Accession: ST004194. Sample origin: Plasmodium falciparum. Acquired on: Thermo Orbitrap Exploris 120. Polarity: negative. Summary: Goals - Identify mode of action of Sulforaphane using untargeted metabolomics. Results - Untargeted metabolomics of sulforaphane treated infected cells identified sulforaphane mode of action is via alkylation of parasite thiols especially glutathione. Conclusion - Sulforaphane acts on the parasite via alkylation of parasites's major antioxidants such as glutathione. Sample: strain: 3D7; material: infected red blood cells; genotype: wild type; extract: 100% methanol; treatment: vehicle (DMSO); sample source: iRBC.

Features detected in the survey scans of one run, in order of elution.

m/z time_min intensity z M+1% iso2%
195.045 11.23 1.6e5 - - -
489.279 11.23 1.0e5 - - -
563.322 11.23 8.7e4 - - -
365.089 11.23 7.8e4 - - -
138.860 11.23 6.8e4 - - -
146.037 11.24 2.0e5 - - -
206.002 11.24 1.8e5 - - -
146.056 11.24 1.4e5 - - -
146.053 11.24 1.4e5 - - -
387.070 11.24 8.8e4 - - -
681.215 11.24 8.8e4 - - -
248.046 11.24 8.0e4 - - -
283.105 11.24 7.3e4 - - -
179.056 11.26 5.4e5 - - -
196.811 11.26 3.1e5 - - -
558.065 11.26 2.1e5 - - -
476.165 11.26 1.9e5 - - -
357.134 11.26 1.2e5 - - -
498.147 11.26 1.2e5 - - -
792.155 11.26 1.1e5 - - -
297.022 11.26 1.0e5 - - -
329.124 11.26 9.8e4 - - -
199.098 11.26 9.7e4 - - -
217.037 11.27 6.5e5 - - -
173.045 11.27 3.5e5 - - -
487.329 11.27 3.3e5 - - -
273.038 11.27 3.3e5 - - -
609.089 11.27 3.1e5 - - -
824.551 11.27 2.6e5 - - -
221.155 11.27 1.9e5 - - -
424.212 11.27 1.4e5 - - -
217.023 11.27 1.3e5 - - -
327.181 11.27 1.1e5 - - -
279.180 11.27 1.0e5 - - -
152.002 11.27 9.9e4 - - -
188.072 11.27 7.1e4 - - -
185.057 11.29 7.4e5 - - -
154.062 11.29 6.4e5 - - -
203.067 11.29 6.3e5 - - -
278.188 11.29 2.9e5 - - -
433.132 11.29 2.8e5 - - -
147.043 11.29 2.3e5 - - -
205.072 11.29 2.3e5 - - -
634.153 11.29 2.1e5 - - -
308.099 11.29 1.6e5 - - -
245.043 11.29 1.6e5 - - -
266.086 11.29 9.3e4 - - -
756.141 11.29 9.0e4 - - -
331.046 11.29 8.7e4 - - -
321.004 11.29 8.7e4 - - -
226.996 11.29 7.0e4 - - -
417.163 11.30 7.3e5 1 21 -
204.004 11.30 5.3e5 - - -
487.100 11.30 3.7e5 - - -
215.026 11.30 3.2e5 - - -
132.900 11.30 3.1e5 - - -
215.042 11.30 2.0e5 - - -
293.099 11.30 1.8e5 - - -
99.926 11.30 1.8e5 - - -
179.842 11.30 1.6e5 - - -
616.198 11.30 1.6e5 - - -
265.148 11.30 1.3e5 - - -
487.336 11.30 1.3e5 - - -
299.259 11.30 7.0e4 - - -
146.042 11.32 5.0e5 - - -
354.072 11.32 2.8e5 - - -
487.324 11.32 2.6e5 - - -
219.034 11.32 2.4e5 - - -
315.069 11.32 1.6e5 - - -
337.063 11.32 1.5e5 - - -
612.406 11.32 1.4e5 - - -
825.554 11.32 1.3e5 - - -
595.057 11.32 1.2e5 - - -
146.052 11.32 1.2e5 - - -
384.098 11.32 1.1e5 - - -
98.974 11.32 1.1e5 - - -
389.270 11.32 1.1e5 - - -
817.220 11.32 1.0e5 - - -
158.082 11.32 1.0e5 - - -
612.124 11.32 1.0e5 - - -
229.108 11.32 1.0e5 - - -
419.107 11.32 8.0e4 - - -
242.151 11.33 5.1e5 - - -
194.906 11.33 3.5e5 - - -
430.062 11.33 2.6e5 - - -
146.041 11.33 1.8e5 - - -
501.126 11.33 1.7e5 - - -
215.024 11.33 1.7e5 - - -
283.030 11.33 1.3e5 - - -
651.142 11.33 1.3e5 - - -
375.116 11.33 9.8e4 - - -
523.108 11.33 9.7e4 - - -
498.135 11.33 9.6e4 - - -
272.054 11.33 9.3e4 - - -
168.030 11.33 7.6e4 - - -
248.023 11.35 2.1e5 - - -
367.065 11.35 1.8e5 - - -
328.169 11.35 1.5e5 - - -
652.136 11.35 1.4e5 - - -
171.011 11.35 1.2e5 - - -
201.017 11.35 1.1e5 - - -
488.104 11.35 1.0e5 - - -
100.040 11.35 7.0e4 - - -
597.387 11.36 6.4e5 - - -
288.084 11.36 4.1e5 - - -
340.041 11.36 3.3e5 - - -
212.963 11.36 3.0e5 - - -
203.056 11.36 2.3e5 - - -
375.081 11.36 1.7e5 - - -
659.114 11.36 1.5e5 - - -
370.235 11.36 1.3e5 - - -
424.238 11.36 1.1e5 - - -
309.171 11.36 1.1e5 - - -
286.104 11.36 8.2e4 - - -
478.090 11.38 6.3e5 1 14 -
305.216 11.38 6.1e5 1 17 -
174.041 11.38 5.3e5 - - -
435.227 11.38 4.5e5 1 23 41
650.139 11.38 4.4e5 - - -
191.056 11.38 4.0e5 - - -
290.044 11.38 2.9e5 - - -
468.128 11.38 2.9e5 - - -
611.403 11.38 2.7e5 - - -
79.387 11.38 2.7e5 - - -
273.073 11.38 2.3e5 - - -
939.642 11.38 2.1e5 - - -
323.055 11.38 1.6e5 - - -
246.978 11.38 1.6e5 - - -
272.063 11.38 1.4e5 - - -
458.092 11.38 1.4e5 - - -
162.982 11.38 1.2e5 - - -
503.301 11.38 1.2e5 - - -
623.343 11.38 1.2e5 - - -
382.094 11.38 9.8e4 - - -
203.992 11.38 9.0e4 - - -
346.056 11.38 8.7e4 - - -
228.081 11.38 8.6e4 - - -
326.076 11.38 8.5e4 - - -
243.154 11.38 8.3e4 - - -
183.103 11.38 8.0e4 - - -
203.092 11.38 7.2e4 - - -
431.062 11.38 7.2e4 - - -
503.999 11.38 6.9e4 - - -
358.036 11.39 2.9e5 - - -
334.033 11.39 2.5e5 - - -
236.105 11.39 2.5e5 - - -
222.968 11.39 2.5e5 - - -
79.498 11.39 2.3e5 - - -
248.054 11.39 1.6e5 - - -
377.085 11.39 1.5e5 - - -
317.076 11.39 1.5e5 - - -
440.082 11.39 1.4e5 - - -
402.987 11.39 1.2e5 - - -
557.248 11.39 1.1e5 - - -
489.280 11.39 1.1e5 - - -
449.198 11.39 1.1e5 - - -
93.021 11.39 8.8e4 - - -
473.084 11.39 8.6e4 - - -
543.232 11.39 8.5e4 - - -
79.609 11.39 6.9e4 - - -
230.973 11.39 6.9e4 - - -
324.052 11.41 6.3e5 - - -
351.070 11.41 4.2e5 - - -
470.083 11.41 3.7e5 - - -
208.935 11.41 3.2e5 - - -
229.012 11.41 2.6e5 - - -
159.066 11.41 1.8e5 - - -
188.068 11.41 1.6e5 - - -
221.082 11.41 1.5e5 - - -
228.965 11.41 1.4e5 - - -
143.071 11.41 1.4e5 - - -
417.180 11.41 1.4e5 - - -
264.058 11.41 1.2e5 - - -
849.511 11.41 1.1e5 - - -
661.395 11.41 1.1e5 - - -
307.061 11.41 1.1e5 - - -
411.091 11.41 1.0e5 - - -
364.082 11.41 8.9e4 - - -
463.214 11.41 7.7e4 - - -
230.962 11.41 6.7e4 - - -
491.309 11.42 5.7e5 1 13 -
220.971 11.42 4.7e5 - - -
215.038 11.42 4.6e5 - - -
246.057 11.42 4.3e5 - - -
129.056 11.42 2.1e5 - - -
325.125 11.42 2.1e5 - - -
647.380 11.42 1.9e5 1 40 -
170.082 11.42 1.8e5 - - -
127.051 11.42 1.3e5 - - -
210.932 11.42 1.2e5 - - -
174.829 11.42 1.2e5 - - -
186.041 11.42 1.2e5 - - -
84.009 11.42 1.2e5 - - -
269.089 11.42 1.1e5 - - -
215.044 11.42 1.1e5 - - -
584.268 11.42 1.0e5 - - -
300.049 11.42 9.8e4 - - -
319.241 11.42 9.7e4 - - -
196.065 11.42 9.6e4 - - -
365.002 11.42 9.0e4 - - -
